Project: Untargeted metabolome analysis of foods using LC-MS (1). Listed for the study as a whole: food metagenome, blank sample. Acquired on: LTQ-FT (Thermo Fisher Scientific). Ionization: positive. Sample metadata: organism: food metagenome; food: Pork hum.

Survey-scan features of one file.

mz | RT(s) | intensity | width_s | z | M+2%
554.505 | 2118 | 4.0e5 | 14 | - | -
692.878 | 2118 | 2.6e5 | 14 | - | -
656.357 | 2123 | 3.4e5 | 14 | - | -
694.086 | 2128 | 4.3e5 | 23 | - | -
809.600 | 2128 | 3.8e5 | 14 | - | -
694.229 | 2128 | 3.7e5 | 14 | - | -
809.436 | 2128 | 2.9e5 | 23 | 3 | -
694.374 | 2128 | 2.5e5 | 41 | - | -
559.815 | 2137 | 5.5e6 | 18 | - | -
559.564 | 2137 | 4.7e6 | 18 | 2 | -
745.750 | 2137 | 2.2e6 | 18 | 3 | -
560.317 | 2137 | 1.7e6 | 27 | - | -
1118.624 | 2137 | 3.4e5 | 18 | - | -
854.441 | 2141 | 3.1e5 | 26 | 1 | -
836.433 | 2141 | 2.9e5 | 22 | - | -
295.165 | 2145 | 5.4e5 | 17 | - | -
616.597 | 2145 | 2.5e5 | 22 | - | -
638.786 | 2150 | 1.3e6 | 26 | 2 | -
263.139 | 2162 | 9.0e5 | 62 | 1 | -
329.149 | 2167 | 4.4e5 | 22 | - | -
596.341 | 2171 | 8.4e5 | 22 | - | -
739.727 | 2176 | 1.8e6 | 14 | 3 | -
552.814 | 2176 | 1.5e6 | 18 | - | -
552.563 | 2176 | 1.3e6 | 18 | 2 | -
736.415 | 2176 | 5.9e5 | 18 | 3 | -
553.315 | 2176 | 4.5e5 | 18 | - | -
743.877 | 2180 | 3.9e5 | 14 | - | -
772.388 | 2190 | 1.0e6 | 18 | - | -
728.384 | 2190 | 7.6e5 | 18 | - | -
265.155 | 2190 | 6.9e5 | 23 | 1 | -
728.183 | 2190 | 6.5e5 | 18 | - | -
728.583 | 2190 | 6.0e5 | 18 | - | -
607.154 | 2190 | 4.0e5 | 18 | - | -
606.988 | 2190 | 3.1e5 | 18 | 3 | -
553.717 | 2199 | 3.7e6 | 23 | - | -
553.917 | 2199 | 3.0e6 | 23 | - | -
691.894 | 2199 | 2.5e6 | 23 | 2 | -
553.516 | 2199 | 2.4e6 | 23 | 1 | -
691.643 | 2199 | 1.7e6 | 18 | 2 | -
554.118 | 2199 | 1.5e6 | 23 | - | -
554.318 | 2199 | 5.6e5 | 23 | - | -
921.856 | 2199 | 4.3e5 | 18 | 3 | -
334.140 | 2199 | 3.9e5 | 18 | - | -
461.599 | 2199 | 3.8e5 | 18 | 3 | -
740.391 | 2203 | 2.9e5 | 13 | - | -
461.431 | 2203 | 2.6e5 | 22 | 3 | -
245.186 | 2212 | 6.6e5 | 18 | - | -
742.390 | 2217 | 6.2e5 | 18 | - | -
742.591 | 2217 | 6.0e5 | 18 | - | -
618.826 | 2217 | 5.5e5 | 18 | 2 | -
618.994 | 2217 | 4.7e5 | 18 | - | -
742.791 | 2217 | 3.7e5 | 14 | - | -
773.403 | 2226 | 3.6e5 | 14 | - | -
501.288 | 2226 | 2.9e5 | 14 | - | -
501.036 | 2226 | 2.5e5 | 19 | - | -
604.332 | 2231 | 2.7e5 | 15 | - | -
772.638 | 2236 | 5.0e5 | 29 | - | -
772.384 | 2236 | 3.6e5 | 15 | - | -
639.018 | 2241 | 4.4e5 | 14 | - | -
714.353 | 2241 | 2.6e5 | 19 | - | -
531.278 | 2250 | 5.5e5 | 18 | - | -
763.787 | 2250 | 2.6e5 | 18 | - | -
742.373 | 2255 | 7.6e5 | 18 | - | -
742.624 | 2255 | 6.5e5 | 13 | - | -
710.624 | 2255 | 2.9e5 | 13 | - | -
541.619 | 2259 | 3.4e6 | 18 | 3 | -
812.427 | 2259 | 8.6e5 | 18 | - | -
830.912 | 2259 | 3.2e5 | 22 | 2 | -
963.802 | 2259 | 2.5e5 | 27 | - | -
628.606 | 2263 | 2.3e6 | 18 | 2 | -
628.356 | 2263 | 1.4e6 | 18 | 2 | -
503.086 | 2263 | 1.4e6 | 18 | - | -
502.886 | 2263 | 1.2e6 | 18 | - | -
503.287 | 2263 | 1.0e6 | 18 | - | -
695.328 | 2263 | 8.8e5 | 22 | 2 | -
503.488 | 2263 | 6.3e5 | 18 | - | -
863.426 | 2263 | 5.3e5 | 27 | - | -
863.177 | 2263 | 5.0e5 | 14 | - | -
838.140 | 2263 | 4.7e5 | 23 | - | -
413.276 | 2268 | 2.6e5 | 18 | - | -
674.947 | 2268 | 2.6e5 | 14 | - | -
549.291 | 2273 | 4.3e5 | 14 | - | -
520.790 | 2273 | 4.0e5 | 14 | - | -
549.491 | 2273 | 3.2e5 | 19 | - | -
693.716 | 2277 | 2.5e6 | 19 | 3 | -
520.539 | 2277 | 4.2e5 | 14 | 2 | -
836.414 | 2282 | 3.7e5 | 24 | 2 | -
770.392 | 2282 | 3.1e5 | 24 | - | -
828.458 | 2282 | 3.0e5 | 24 | 1 | -
594.984 | 2287 | 1.1e6 | 14 | 3 | -
915.432 | 2287 | 4.1e5 | 19 | 2 | -
514.323 | 2287 | 3.6e5 | 19 | - | -
245.186 | 2287 | 2.6e5 | 19 | - | -
585.314 | 2287 | 2.5e5 | 19 | - | -
623.981 | 2292 | 2.9e5 | 14 | 3 | -
892.474 | 2292 | 2.5e5 | 19 | - | -
728.869 | 2301 | 4.3e5 | 19 | 2 | -
706.888 | 2301 | 2.7e5 | 15 | - | -
653.364 | 2306 | 8.1e5 | 15 | - | -
653.614 | 2306 | 7.0e5 | 19 | - | -
